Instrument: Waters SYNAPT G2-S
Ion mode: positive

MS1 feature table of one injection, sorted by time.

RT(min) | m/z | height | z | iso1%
8.77 | 401.120 | 1.7e3 | 1 | 19
8.77 | 242.102 | 9.0e2 | - | -
8.77 | 253.154 | 7.4e2 | - | -
8.77 | 687.198 | 7.2e2 | - | -
8.77 | 284.161 | 6.8e2 | - | -
8.77 | 483.245 | 6.0e2 | - | -
8.77 | 353.170 | 5.5e2 | - | -
8.77 | 379.085 | 5.2e2 | - | -
8.77 | 239.139 | 5.1e2 | - | -
8.77 | 243.133 | 4.9e2 | - | -
8.79 | 365.104 | 1.1e3 | - | -
8.79 | 396.212 | 6.7e2 | - | -
8.79 | 381.078 | 5.5e2 | - | -
8.79 | 268.136 | 5.2e2 | - | -
8.81 | 228.097 | 1.6e3 | 1 | 21
8.81 | 762.221 | 6.0e2 | - | -
8.81 | 338.087 | 5.7e2 | - | -
8.82 | 156.066 | 1.2e3 | - | -
8.82 | 219.097 | 8.5e2 | - | -
8.82 | 243.097 | 7.6e2 | - | -
8.82 | 368.181 | 7.4e2 | - | -
8.82 | 182.093 | 6.7e2 | - | -
8.82 | 106.050 | 5.1e2 | - | -
8.82 | 381.147 | 5.1e2 | - | -
8.84 | 322.148 | 1.1e3 | - | -
8.84 | 298.101 | 7.8e2 | - | -
8.84 | 303.165 | 4.9e2 | - | -
8.86 | 533.218 | 7.5e2 | 1 | 31
8.86 | 384.092 | 6.3e2 | - | -
8.86 | 236.149 | 5.4e2 | - | -
8.86 | 382.197 | 5.4e2 | - | -
8.86 | 244.094 | 5.2e2 | - | -
8.87 | 151.983 | 2.7e3 | - | -
8.87 | 254.149 | 1.8e3 | - | -
8.87 | 217.081 | 1.6e3 | - | -
8.87 | 144.066 | 1.4e3 | - | -
8.87 | 122.026 | 7.9e2 | - | -
8.87 | 504.192 | 7.7e2 | - | -
8.87 | 284.086 | 7.2e2 | - | -
8.87 | 262.102 | 6.7e2 | - | -
8.87 | 300.058 | 6.4e2 | - | -
8.87 | 195.025 | 5.5e2 | - | -
8.87 | 198.087 | 5.5e2 | - | -
8.87 | 263.013 | 5.4e2 | - | -
8.90 | 115.086 | 1.5e3 | - | -
8.90 | 235.092 | 1.1e3 | - | -
8.90 | 543.239 | 9.8e2 | 1 | 27
8.90 | 610.282 | 8.2e2 | 1 | 34
8.90 | 120.012 | 6.8e2 | - | -
8.90 | 761.210 | 6.6e2 | - | -
8.90 | 173.055 | 5.6e2 | - | -
8.90 | 238.155 | 5.1e2 | - | -
8.92 | 163.060 | 2.5e3 | - | -
8.92 | 343.122 | 2.4e3 | - | -
8.92 | 130.086 | 1.0e3 | - | -
8.92 | 289.150 | 8.8e2 | - | -
8.92 | 745.204 | 6.1e2 | - | -
8.92 | 342.139 | 6.1e2 | - | -
8.92 | 127.039 | 5.5e2 | - | -
8.94 | 213.048 | 1.3e3 | - | -
8.94 | 259.129 | 1.2e3 | - | -
8.94 | 319.149 | 7.5e2 | - | -
8.95 | 225.124 | 1.2e3 | - | -
8.95 | 273.144 | 9.9e2 | - | -
8.95 | 114.066 | 9.5e2 | - | -
8.95 | 277.139 | 9.2e2 | - | -
8.95 | 514.081 | 5.5e2 | - | -
8.97 | 158.092 | 2.8e3 | 1 | 8
8.97 | 274.102 | 1.5e3 | 1 | 31
8.97 | 829.366 | 8.9e2 | - | -
8.97 | 259.140 | 8.3e2 | - | -
8.97 | 212.090 | 7.5e2 | - | -
8.97 | 275.135 | 7.3e2 | - | -
8.97 | 331.147 | 6.3e2 | - | -
8.99 | 248.113 | 1.6e3 | - | -
8.99 | 487.163 | 1.6e3 | 1 | 21
8.99 | 231.097 | 8.4e2 | - | -
8.99 | 256.092 | 7.6e2 | - | -
9.02 | 145.050 | 1.7e3 | - | -
9.02 | 522.202 | 9.8e2 | - | -
9.02 | 528.163 | 9.6e2 | - | -
9.02 | 278.123 | 6.2e2 | - | -
9.04 | 254.077 | 2.3e3 | - | -
9.04 | 253.093 | 2.1e3 | - | -
9.04 | 156.077 | 8.9e2 | - | -
9.04 | 159.132 | 6.1e2 | - | -
9.04 | 110.071 | 5.7e2 | - | -
9.06 | 260.087 | 1.6e3 | - | -
9.07 | 225.087 | 6.4e2 | - | -
9.09 | 374.129 | 1.2e3 | - | -
9.09 | 321.081 | 9.8e2 | - | -
9.11 | 765.492 | 2.8e3 | 1 | 49
9.11 | 363.015 | 2.5e3 | - | -
9.11 | 535.506 | 2.1e3 | - | -
9.11 | 651.496 | 1.3e3 | 2 | 39
9.11 | 536.502 | 9.8e2 | 1 | 29
9.11 | 230.995 | 7.1e2 | - | -
9.11 | 575.976 | 5.7e2 | - | -
9.11 | 712.949 | 5.7e2 | - | -
9.13 | 133.028 | 1.5e3 | - | -
